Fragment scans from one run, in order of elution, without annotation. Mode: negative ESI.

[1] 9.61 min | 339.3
data = [
    (339.3, 100),
    (295.2, 2),
    (339.4, 1)
]

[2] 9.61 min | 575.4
data = [
    (575.4, 100),
    (333.2, 74),
    (241.2, 28),
    (321.2, 14),
    (334.2, 13),
    (239.2, 12),
    (227.2, 7),
    (240.2, 4),
    (573.4, 4),
    (335.2, 3),
    (242.2, 3),
    (425.1, 3),
    (126.9, 3),
    (335.2, 3),
    (573.4, 3),
    (553.0, 2),
    (228.2, 2),
    (228.2, 2),
    (423.2, 2),
    (565.8, 2),
    (365.2, 2)
]

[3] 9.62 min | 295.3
data = [
    (295.3, 100)
]

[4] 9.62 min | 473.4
data = [
    (473.4, 100)
]

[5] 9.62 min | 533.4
data = [
    (473.4, 100),
    (474.4, 50),
    (126.9, 11),
    (475.4, 9),
    (533.4, 5),
    (533.4, 5),
    (312.3, 4),
    (474.3, 4)
]

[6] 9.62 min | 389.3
data = [
    (329.3, 100),
    (196.1, 73)
]

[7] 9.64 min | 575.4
data = [
    (575.4, 100),
    (333.2, 87),
    (241.2, 44),
    (239.2, 35),
    (573.4, 18),
    (334.2, 16),
    (240.2, 11),
    (575.4, 10),
    (242.2, 8),
    (321.2, 7),
    (335.2, 6),
    (347.2, 5),
    (227.2, 4),
    (365.2, 4),
    (510.3, 4)
]

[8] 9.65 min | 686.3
data = [
    (126.9, 100),
    (641.6, 100),
    (312.3, 41),
    (642.6, 31),
    (496.3, 22)
]

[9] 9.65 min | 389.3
data = [
    (329.3, 100)
]

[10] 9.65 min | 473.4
data = [
    (473.4, 100),
    (387.3, 19)
]

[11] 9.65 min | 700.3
data = [
    (312.3, 100),
    (641.6, 80),
    (313.3, 26),
    (477.3, 20),
    (642.6, 20),
    (516.3, 19),
    (496.3, 18),
    (497.3, 18),
    (476.3, 17),
    (143.6, 11)
]

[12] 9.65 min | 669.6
data = [
    (339.3, 100),
    (340.3, 18),
    (340.3, 6),
    (126.9, 2),
    (534.4, 2),
    (341.3, 2)
]

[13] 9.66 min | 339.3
data = [
    (339.3, 100),
    (295.3, 2),
    (339.1, 1)
]

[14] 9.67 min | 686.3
data = [
    (126.9, 100),
    (641.6, 86),
    (312.3, 26),
    (642.6, 25),
    (476.3, 22),
    (642.6, 19),
    (496.3, 17)
]

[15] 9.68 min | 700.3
data = [
    (312.3, 100),
    (641.6, 82),
    (313.3, 27),
    (516.3, 23),
    (642.6, 20),
    (305.0, 19),
    (496.3, 17),
    (126.9, 14),
    (456.3, 14),
    (265.0, 11),
    (476.3, 8),
    (217.0, 7)
]

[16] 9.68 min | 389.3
data = [
    (329.3, 100)
]

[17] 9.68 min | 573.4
data = [
    (239.2, 100),
    (333.2, 87),
    (573.4, 76),
    (241.2, 24),
    (319.2, 23),
    (509.3, 22),
    (347.2, 18),
    (227.2, 17)
]

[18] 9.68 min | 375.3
data = [
    (207.0, 100)
]

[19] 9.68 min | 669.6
data = [
    (339.3, 100),
    (340.3, 25),
    (341.3, 2),
    (339.3, 2)
]

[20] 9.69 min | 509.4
data = [
    (241.2, 100)
]

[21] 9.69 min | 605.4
data = [
    (605.4, 100),
    (363.2, 25),
    (126.9, 22),
    (271.2, 20),
    (126.9, 16),
    (603.5, 15),
    (257.2, 12),
    (350.2, 11),
    (257.2, 10),
    (362.9, 10)
]

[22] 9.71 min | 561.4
data = [
    (561.4, 100),
    (227.2, 90),
    (241.2, 65),
    (333.2, 17),
    (228.2, 13),
    (242.2, 13),
    (319.2, 10),
    (213.2, 7),
    (334.2, 4),
    (555.5, 3),
    (126.9, 3),
    (320.2, 3),
    (543.2, 3),
    (347.2, 2)
]

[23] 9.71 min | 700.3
data = [
    (312.3, 100),
    (641.6, 49),
    (313.3, 19),
    (516.3, 17),
    (642.6, 14),
    (476.3, 13),
    (496.3, 13),
    (477.3, 9),
    (305.0, 9),
    (126.9, 7),
    (265.0, 6),
    (339.3, 6),
    (312.6, 5)
]

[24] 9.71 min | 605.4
data = [
    (605.4, 100),
    (363.2, 26),
    (257.2, 17),
    (241.2, 13),
    (603.4, 9),
    (603.4, 9),
    (364.2, 8),
    (349.2, 8)
]

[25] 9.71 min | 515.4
data = [
    (515.4, 100),
    (126.9, 11)
]

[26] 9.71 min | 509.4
data = [
    (126.9, 100),
    (509.3, 90),
    (363.2, 71),
    (364.2, 67)
]

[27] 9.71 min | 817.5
data = [
    (817.5, 100),
    (126.9, 58),
    (339.3, 38),
    (340.3, 28),
    (265.2, 19),
    (755.6, 15)
]

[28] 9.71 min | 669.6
data = [
    (339.3, 100),
    (340.3, 20),
    (341.3, 2)
]

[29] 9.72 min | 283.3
data = [
    (283.3, 100),
    (282.3, 38)
]

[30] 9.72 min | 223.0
data = [
    (223.0, 100)
]

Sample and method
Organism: Asparagopsis taxiformis
Instrument: Bruker timsTOF
Preparation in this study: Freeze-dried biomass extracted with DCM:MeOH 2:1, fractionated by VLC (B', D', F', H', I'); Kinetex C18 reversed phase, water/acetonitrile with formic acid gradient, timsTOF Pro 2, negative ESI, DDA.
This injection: material: gametophyte thalli; sampling year: 2021; time: Fall; temp: 27; fractiontype: H'
Dataset: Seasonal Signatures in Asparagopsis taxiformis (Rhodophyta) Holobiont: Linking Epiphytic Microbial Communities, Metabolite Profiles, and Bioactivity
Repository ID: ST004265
